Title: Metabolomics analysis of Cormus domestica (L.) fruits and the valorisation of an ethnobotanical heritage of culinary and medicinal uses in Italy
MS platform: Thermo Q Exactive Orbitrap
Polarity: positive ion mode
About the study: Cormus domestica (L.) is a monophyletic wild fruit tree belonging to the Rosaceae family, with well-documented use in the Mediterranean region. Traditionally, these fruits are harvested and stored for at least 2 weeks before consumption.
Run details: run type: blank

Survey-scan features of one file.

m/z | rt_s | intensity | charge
231.1351 | 512 | 4.1e5 | -
141.9584 | 512 | 1.7e6 | -
145.1221 | 512 | 3.2e5 | -
306.2635 | 512 | 1.7e6 | 1
311.2190 | 512 | 7.9e5 | -
307.2241 | 512 | 2.9e5 | -
292.1981 | 512 | 2.6e5 | -
127.0500 | 512 | 2.5e5 | -
227.1612 | 513 | 1.2e6 | -
259.1666 | 513 | 5.2e5 | -
177.9805 | 513 | 1.7e6 | -
167.0702 | 513 | 1.4e6 | -
263.1615 | 513 | 1.1e6 | -
195.1741 | 513 | 2.9e5 | -
261.1824 | 514 | 3.8e5 | -
383.1995 | 514 | 8.5e5 | -
333.1668 | 514 | 3.8e5 | -
281.2665 | 514 | 3.0e5 | -
179.1427 | 514 | 2.7e5 | -
141.9584 | 515 | 1.6e6 | -
336.2013 | 515 | 3.3e5 | -
186.1850 | 515 | 3.2e5 | -
319.1749 | 516 | 9.2e5 | -
259.1302 | 516 | 5.7e5 | -
313.2733 | 516 | 3.0e5 | -
275.1615 | 517 | 1.6e6 | 1
149.0595 | 517 | 3.6e5 | -
307.1877 | 517 | 3.5e5 | -
308.1852 | 517 | 9.6e5 | 1
330.1673 | 517 | 9.5e5 | -
162.9496 | 517 | 5.7e5 | -
337.1043 | 517 | 1.1e6 | 1
141.9584 | 518 | 1.7e6 | -
247.1667 | 518 | 8.6e5 | -
221.1509 | 518 | 4.5e5 | -
269.1147 | 518 | 3.1e5 | -
211.1299 | 518 | 2.8e5 | -
248.1854 | 518 | 5.5e5 | -
311.1826 | 518 | 5.0e5 | -
258.2789 | 519 | 1.1e6 | -
299.1827 | 519 | 7.0e5 | -
149.0179 | 519 | 3.1e5 | -
307.1502 | 519 | 3.4e5 | -
255.1353 | 520 | 6.0e5 | -
319.1513 | 520 | 6.5e5 | -
327.2160 | 520 | 3.8e5 | -
241.1066 | 520 | 3.5e5 | -
96.0442 | 520 | 2.8e5 | -
267.1564 | 520 | 1.2e6 | -
217.1796 | 520 | 1.0e6 | -
349.1981 | 520 | 9.2e5 | -
301.1319 | 520 | 5.2e5 | -
149.0181 | 520 | 4.1e5 | -
116.9900 | 520 | 3.3e5 | -
344.2428 | 520 | 2.8e5 | -
273.2057 | 520 | 4.1e5 | -
434.2466 | 521 | 2.9e5 | -
325.1618 | 521 | 2.5e5 | -
251.1614 | 521 | 8.5e5 | -
251.1977 | 521 | 6.5e5 | -
281.1509 | 522 | 4.3e5 | -
274.2738 | 522 | 3.6e5 | -
194.1512 | 522 | 4.4e5 | -
172.1693 | 523 | 1.1e6 | -
305.1720 | 523 | 4.9e5 | -
284.2856 | 523 | 4.5e5 | -
149.0230 | 523 | 7.1e5 | -
130.9650 | 523 | 5.0e5 | -
273.1094 | 524 | 1.1e6 | -
149.0595 | 524 | 2.8e5 | -
362.3260 | 524 | 2.7e5 | -
283.1879 | 524 | 2.7e5 | -
141.9584 | 525 | 1.6e6 | -
201.1959 | 525 | 4.4e5 | -
329.2295 | 526 | 5.4e5 | -
169.0860 | 526 | 3.1e5 | -
323.1615 | 527 | 5.3e5 | -
184.9769 | 527 | 4.0e5 | -
219.1350 | 527 | 3.7e5 | -
197.1534 | 527 | 8.9e5 | -
315.1564 | 527 | 5.3e5 | -
313.1982 | 527 | 3.1e5 | -
309.1674 | 527 | 2.6e5 | -
211.1691 | 528 | 6.4e5 | -
233.1509 | 529 | 6.7e5 | -
230.2476 | 529 | 2.7e5 | -
204.1415 | 529 | 2.8e5 | -
323.1826 | 529 | 3.7e5 | -
207.1352 | 530 | 1.3e6 | -
365.2295 | 530 | 5.0e5 | -
141.9584 | 530 | 1.6e6 | -
130.9650 | 530 | 5.2e5 | -
321.1670 | 530 | 4.0e5 | -
318.3000 | 530 | 2.8e5 | -
221.1897 | 531 | 5.3e5 | -
203.1792 | 531 | 4.3e5 | -
285.2898 | 531 | 3.9e5 | -
243.1352 | 531 | 5.5e5 | -
223.1686 | 532 | 3.7e5 | -
149.0181 | 532 | 3.8e5 | -
